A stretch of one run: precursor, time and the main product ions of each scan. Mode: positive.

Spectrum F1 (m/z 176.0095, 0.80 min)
vs [> 70 %]	95.0074
s [30–70 %]	116.0059
m [10–30 %]	86.0031 116.8679 95.9956 104.0150 76.9938 127.0049
w [≤ 10 %]	145.9820 86.9927

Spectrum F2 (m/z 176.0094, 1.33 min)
vs [> 70 %]	95.0083
s [30–70 %]	86.0028 104.0143 96.0018
m [10–30 %]	116.0069 145.9977 97.0078 105.0075 90.0021
w [≤ 10 %]	88.0001

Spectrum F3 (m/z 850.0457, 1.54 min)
vs [> 70 %]	808.0014
m [10–30 %]	808.9998 850.0427
w [≤ 10 %]	675.9860 359.9421 451.9507 655.9858

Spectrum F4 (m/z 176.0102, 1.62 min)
vs [> 70 %]	95.0083
m [10–30 %]	85.9981 116.0051 85.9406 104.0141 107.0470 86.9918 77.9891 152.9890
w [≤ 10 %]	125.0104

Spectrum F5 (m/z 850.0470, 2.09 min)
vs [> 70 %]	807.9999
m [10–30 %]	850.0489 809.0040
w [≤ 10 %]	675.9732 175.9907 543.9546 563.9605 359.9439 319.9378 299.9318

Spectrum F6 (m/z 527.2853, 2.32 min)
vs [> 70 %]	287.0537
s [30–70 %]	449.1063
m [10–30 %]	247.1413 288.0607 120.0803 281.1482 219.1515
w [≤ 10 %]	269.0435 123.0396 287.0099

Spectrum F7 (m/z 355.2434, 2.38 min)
vs [> 70 %]	81.0816
s [30–70 %]	288.1709 202.1377 320.2005
m [10–30 %]	227.1114 141.0742 162.0982 164.0713 248.1394 104.0799

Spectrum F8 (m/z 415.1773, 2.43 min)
vs [> 70 %]	397.1642
s [30–70 %]	137.0590 213.0907 273.1129
m [10–30 %]	243.0987 198.0648 183.0791 398.1720 274.1098 354.1447

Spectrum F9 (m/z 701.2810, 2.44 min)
vs [> 70 %]	137.0595
m [10–30 %]	367.1556 379.1553 397.1621
w [≤ 10 %]	138.0611 297.1095 317.1168 503.2062 259.0916 398.1726

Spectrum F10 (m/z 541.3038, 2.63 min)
vs [> 70 %]	120.0792
s [30–70 %]	219.1480 247.1438
m [10–30 %]	295.1645 196.0956 136.0746 179.0700 121.0835 346.2104
w [≤ 10 %]	220.1520

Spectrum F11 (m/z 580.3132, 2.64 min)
vs [> 70 %]	146.0928
s [30–70 %]	173.1059 580.3124 136.0751 300.1688 159.0905 301.1600
m [10–30 %]	127.0882 144.0813 184.0701

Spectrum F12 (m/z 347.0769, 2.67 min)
vs [> 70 %]	331.0466 289.0381
s [30–70 %]	314.0386 269.0467 332.0482 290.0359 191.0283
m [10–30 %]	297.0400 285.0354 286.0516

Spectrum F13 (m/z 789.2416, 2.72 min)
vs [> 70 %]	137.0596 311.1276
s [30–70 %]	287.0535 299.0528 279.1037 251.1058 161.0594 323.1236
m [10–30 %]	449.1083 789.2443

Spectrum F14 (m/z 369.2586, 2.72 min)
vs [> 70 %]	101.0599
s [30–70 %]	81.0801 302.1919 121.0638 334.2142 225.1036
m [10–30 %]	241.1282 303.1935 146.0542 262.1459

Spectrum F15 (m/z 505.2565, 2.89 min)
vs [> 70 %]	220.0963
s [30–70 %]	473.2280 192.0645 176.1074 208.1323 234.1122
m [10–30 %]	202.0870 204.1015 148.0752 174.0901

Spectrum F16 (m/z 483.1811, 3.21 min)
vs [> 70 %]	189.0528
s [30–70 %]	281.1173 131.0494 203.0713 483.1825
m [10–30 %]	159.0428 229.0877 441.1368 187.0339 389.0940

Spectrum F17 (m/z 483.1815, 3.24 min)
vs [> 70 %]	189.0546
s [30–70 %]	131.0491 281.1173
m [10–30 %]	203.0706 159.0444 483.1773 229.0860 175.0414 187.0398 441.1297

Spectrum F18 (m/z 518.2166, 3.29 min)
vs [> 70 %]	189.0536 483.1800
s [30–70 %]	281.1176 203.0706
m [10–30 %]	131.0503 159.0438 229.0841 484.1864 177.0539 175.0392

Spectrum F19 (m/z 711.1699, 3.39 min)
vs [> 70 %]	367.0786
m [10–30 %]	345.0880 331.1524
w [≤ 10 %]	367.2110 368.0763 267.0908 201.1679 331.1243 683.3856 367.1705

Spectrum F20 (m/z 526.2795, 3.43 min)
vs [> 70 %]	526.2790
s [30–70 %]	276.1224
m [10–30 %]	109.0981
w [≤ 10 %]	108.0914 278.1323 147.0712 419.1235 255.0956 446.7144 139.1112

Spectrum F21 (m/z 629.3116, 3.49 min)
vs [> 70 %]	315.1588
s [30–70 %]	241.0853 255.1008
m [10–30 %]	297.1483 316.1624 223.0739
w [≤ 10 %]	273.1116 242.0884 259.0956 226.0619

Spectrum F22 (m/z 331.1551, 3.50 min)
vs [> 70 %]	244.1089
s [30–70 %]	199.0393 255.0998 202.0641 215.0677 188.0442 299.1299 201.0450
m [10–30 %]	213.0513 229.0845

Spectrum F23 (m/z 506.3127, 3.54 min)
vs [> 70 %]	222.1104
s [30–70 %]	194.1189 176.1079 135.1159 175.1490
m [10–30 %]	176.0693 235.1704 108.0418 223.1191 87.0447

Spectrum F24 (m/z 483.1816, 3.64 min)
vs [> 70 %]	281.1157 131.0475 189.0546
s [30–70 %]	203.0711 229.0878
m [10–30 %]	235.1221 159.0434 205.1003 483.1837 201.0941

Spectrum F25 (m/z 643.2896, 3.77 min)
vs [> 70 %]	643.2897
m [10–30 %]	625.2890 583.2331 455.1188 607.2694
w [≤ 10 %]	553.2189 495.1789 549.2233 282.1365 507.1864

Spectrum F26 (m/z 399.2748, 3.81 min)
vs [> 70 %]	97.0284
m [10–30 %]	237.2252 97.0990
w [≤ 10 %]	83.0838 112.1201 147.1086 289.2077 190.1688 119.0850 267.0581

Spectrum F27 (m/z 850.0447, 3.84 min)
vs [> 70 %]	807.9997
m [10–30 %]	808.9948 675.9760
w [≤ 10 %]	850.0396 655.9769 563.9664

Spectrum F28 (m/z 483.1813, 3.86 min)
vs [> 70 %]	189.0535 281.1185
s [30–70 %]	203.0684 483.1815
m [10–30 %]	159.0415 441.1227 229.0843 131.0475 190.0608 187.0378

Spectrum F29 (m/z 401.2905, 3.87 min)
vs [> 70 %]	239.2383
s [30–70 %]	97.0270 95.0855
m [10–30 %]	240.2347 185.0892 195.0676
w [≤ 10 %]	330.0760 79.0206 383.2859 123.1162

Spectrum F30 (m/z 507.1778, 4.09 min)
vs [> 70 %]	507.1825
s [30–70 %]	265.0849
m [10–30 %]	467.7101
w [≤ 10 %]	303.0461 225.0835 97.1028 98.0357 301.2122 439.0773 243.0365

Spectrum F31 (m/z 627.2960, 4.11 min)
vs [> 70 %]	627.2919
s [30–70 %]	609.2813
m [10–30 %]	549.2269 567.2294 591.2701 507.1704 610.2865
w [≤ 10 %]	295.1323 451.1133 568.2410

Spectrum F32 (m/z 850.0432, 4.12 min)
vs [> 70 %]	807.9955
m [10–30 %]	850.0535 675.9808
w [≤ 10 %]	809.0084 319.9266 693.9912 248.9095

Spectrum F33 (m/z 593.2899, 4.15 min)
vs [> 70 %]	241.0850 297.1496
s [30–70 %]	223.0741
m [10–30 %]	255.1042
w [≤ 10 %]	242.0887 178.0738 198.0656 299.1615 226.0691 213.0909

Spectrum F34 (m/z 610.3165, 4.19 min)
vs [> 70 %]	297.1480
m [10–30 %]	241.0851 255.1001 298.1520
w [≤ 10 %]	256.1042 223.0741 242.0893

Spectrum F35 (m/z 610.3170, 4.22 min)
vs [> 70 %]	297.1480
s [30–70 %]	241.0863 255.1007
m [10–30 %]	298.1514
w [≤ 10 %]	256.1039 242.0874 223.0733 237.0922 213.0954 226.0666

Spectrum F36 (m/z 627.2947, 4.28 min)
vs [> 70 %]	627.2939
s [30–70 %]	591.2714
m [10–30 %]	549.2246
w [≤ 10 %]	592.2767 507.1801 550.2297 295.1317 493.1642 535.2131 315.1581

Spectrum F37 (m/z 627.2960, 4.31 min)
vs [> 70 %]	627.2939
m [10–30 %]	315.1593 591.2679 549.2294 255.1001 241.0842 493.1625
w [≤ 10 %]	295.1301 537.2298 550.2328

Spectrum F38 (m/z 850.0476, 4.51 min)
vs [> 70 %]	807.9959
m [10–30 %]	808.9954 675.9745
w [≤ 10 %]	175.9900 850.0535 451.9532 694.0042 337.9489

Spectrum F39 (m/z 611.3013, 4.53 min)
vs [> 70 %]	611.2997
s [30–70 %]	537.2267
m [10–30 %]	495.1788 538.2263 593.2888
w [≤ 10 %]	467.1831 551.2393 594.2903 496.1832 509.1922

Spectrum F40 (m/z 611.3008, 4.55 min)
vs [> 70 %]	611.2988
s [30–70 %]	537.2247
m [10–30 %]	495.1771 538.2270 467.1855 593.2891 496.1857 255.1014
w [≤ 10 %]	483.1794 594.2895

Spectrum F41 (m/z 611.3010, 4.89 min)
vs [> 70 %]	299.1637
s [30–70 %]	257.1165 243.1004
m [10–30 %]	201.0520 244.1042 187.0403 313.1469
w [≤ 10 %]	300.1690 295.1356 258.1226

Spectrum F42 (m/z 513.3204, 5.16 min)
vs [> 70 %]	513.3193
s [30–70 %]	217.0467 231.0622
m [10–30 %]	229.0832 273.1093 471.2765
w [≤ 10 %]	215.0631 313.1447 203.0294 213.0499

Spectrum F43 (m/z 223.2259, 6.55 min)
vs [> 70 %]	150.1349
s [30–70 %]	149.1282 107.0844
m [10–30 %]	94.0653 206.1973 122.1050 80.0555 110.1045
w [≤ 10 %]	81.0704 120.0905

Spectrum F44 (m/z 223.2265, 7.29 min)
vs [> 70 %]	150.1351
m [10–30 %]	149.1306 81.0674 107.0852 206.1987 91.0544
w [≤ 10 %]	151.1366 162.1400 93.0689 123.1184

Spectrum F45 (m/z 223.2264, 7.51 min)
vs [> 70 %]	150.1364
s [30–70 %]	206.1971 107.0827 93.0688
m [10–30 %]	149.1302 108.0911 122.1040 106.0714 121.0985 95.0853

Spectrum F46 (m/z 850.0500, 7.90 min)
vs [> 70 %]	808.0020
m [10–30 %]	808.9985 675.9747
w [≤ 10 %]	850.0377 543.9597 563.9614

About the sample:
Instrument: Maxis II HD Bruker q-TOF
Sample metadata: material: 2-(4-hydroxyphenyl)acetic acid; run type: standard
Title: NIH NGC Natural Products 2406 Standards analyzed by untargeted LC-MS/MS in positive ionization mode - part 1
